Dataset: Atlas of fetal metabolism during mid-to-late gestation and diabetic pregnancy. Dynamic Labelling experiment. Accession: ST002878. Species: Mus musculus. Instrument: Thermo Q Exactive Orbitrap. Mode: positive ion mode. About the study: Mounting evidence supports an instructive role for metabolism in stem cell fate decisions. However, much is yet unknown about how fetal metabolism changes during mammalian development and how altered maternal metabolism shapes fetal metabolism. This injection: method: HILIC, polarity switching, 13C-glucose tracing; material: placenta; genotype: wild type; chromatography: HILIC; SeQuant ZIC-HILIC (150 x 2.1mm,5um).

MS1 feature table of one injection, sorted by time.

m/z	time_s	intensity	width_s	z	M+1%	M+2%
112.109	18	3.1e4	57	-	-	-
408.792	18	3.3e3	30	-	-	-
241.215	21	2.2e3	34	-	-	-
144.930	21	1.8e3	27	-	-	-
482.403	24	3.1e3	54	-	-	-
251.200	24	2.6e3	30	-	-	-
279.100	24	2.5e3	20	-	-	-
209.128	28	2.4e3	40	-	-	-
212.105	34	1.4e4	74	-	-	-
128.958	34	3.9e3	54	-	-	-
200.127	34	1.9e3	20	-	-	-
246.132	34	1.8e3	24	-	-	-
331.001	38	2.1e3	37	-	-	-
112.076	41	6.9e3	34	-	-	-
105.034	41	2.3e3	50	-	-	-
300.200	44	2.6e3	50	-	-	-
525.944	44	2.1e3	27	-	-	-
414.813	48	2.1e3	34	-	-	-
115.087	48	1.9e3	34	-	-	-
149.096	54	2.4e3	60	-	-	-
124.097	54	2.4e3	27	-	-	-
214.179	54	2.2e3	27	-	-	-
145.097	54	2.0e3	27	-	-	-
108.045	54	1.9e3	27	-	-	-
279.100	54	1.7e3	33	-	-	-
246.132	58	2.4e3	20	-	-	-
658.771	58	2.1e3	37	-	-	-
232.117	61	2.2e3	54	-	-	-
224.127	61	2.1e3	20	-	-	-
231.133	61	1.9e3	37	-	-	-
318.899	65	6.4e3	43	-	-	-
402.880	65	4.8e3	47	-	-	-
396.846	65	2.9e3	40	-	-	-
306.906	65	2.8e3	40	-	-	-
462.818	65	2.6e3	37	-	-	-
362.022	68	1.1e4	47	-	-	-
552.808	68	6.7e3	44	-	-	-
208.938	68	4.3e3	50	-	-	-
529.923	68	2.9e3	23	-	-	-
412.870	68	2.7e3	40	-	-	-
508.844	68	2.3e3	27	-	-	-
228.006	68	2.0e3	30	-	-	-
340.880	71	3.6e4	47	1	5	-
380.873	71	2.0e4	43	-	-	-
446.844	71	1.4e4	43	-	-	-
357.988	71	9.3e3	50	-	-	-
486.837	71	7.1e3	40	-	-	-
402.014	71	5.4e3	37	-	-	-
467.985	71	5.4e3	40	-	-	-
592.800	71	3.4e3	30	-	-	-
314.901	71	2.7e3	30	-	-	-
188.026	71	2.5e3	30	-	-	-
463.952	71	2.4e3	23	-	-	-
375.188	71	2.0e3	34	-	-	-
166.086	71	2.0e3	27	-	-	-
165.102	71	1.9e3	30	-	-	-
172.109	71	1.9e3	50	-	-	-
215.102	71	1.8e3	17	-	-	-
356.854	75	6.7e3	40	-	-	-
423.959	75	6.1e3	43	-	-	-
128.948	75	3.9e3	20	-	-	-
507.977	75	3.9e3	34	-	-	-
235.920	75	2.6e3	40	-	-	-
396.167	75	2.6e3	50	-	-	-
361.032	75	2.2e3	23	-	-	-
110.104	75	1.8e3	47	-	-	-
95.061	78	2.4e4	73	-	-	-
112.076	78	6.2e3	50	-	-	-
573.949	78	3.5e3	40	-	-	-
432.278	78	3.3e3	50	-	-	-
187.096	78	2.8e3	44	-	-	-
199.096	78	2.4e3	64	-	-	-
275.912	78	2.3e3	20	-	-	-
101.116	78	2.3e3	34	-	-	-
134.071	78	2.3e3	27	-	-	-
191.053	78	2.3e3	20	-	-	-
321.040	78	2.2e3	30	-	-	-
366.872	78	2.2e3	23	-	-	-
526.428	78	2.0e3	23	-	-	-
96.045	78	1.8e3	33	-	-	-
380.172	81	2.4e3	50	-	-	-
112.124	88	5.8e3	23	-	-	-
269.990	88	2.6e3	13	-	-	-
112.099	91	5.2e3	40	-	-	-
836.540	95	4.9e4	13	-	-	-
212.085	95	1.8e4	50	-	-	-
392.282	95	6.9e3	13	-	-	-
388.251	95	5.2e3	10	-	-	-
284.862	95	4.3e3	13	-	-	-
95.086	98	8.6e4	16	-	-	-
299.257	98	4.9e4	9	-	-	-
271.226	98	4.5e4	16	-	-	-
80.948	98	9.5e3	19	-	-	-
197.153	98	7.9e3	9	-	-	-
144.993	98	6.8e3	13	-	-	-
172.152	104	3.1e4	28	-	-	-
153.090	107	8.6e4	12	-	-	-
804.547	107	8.5e4	15	-	-	-
279.231	107	8.4e4	15	-	-	-
189.163	107	7.2e4	12	-	-	-
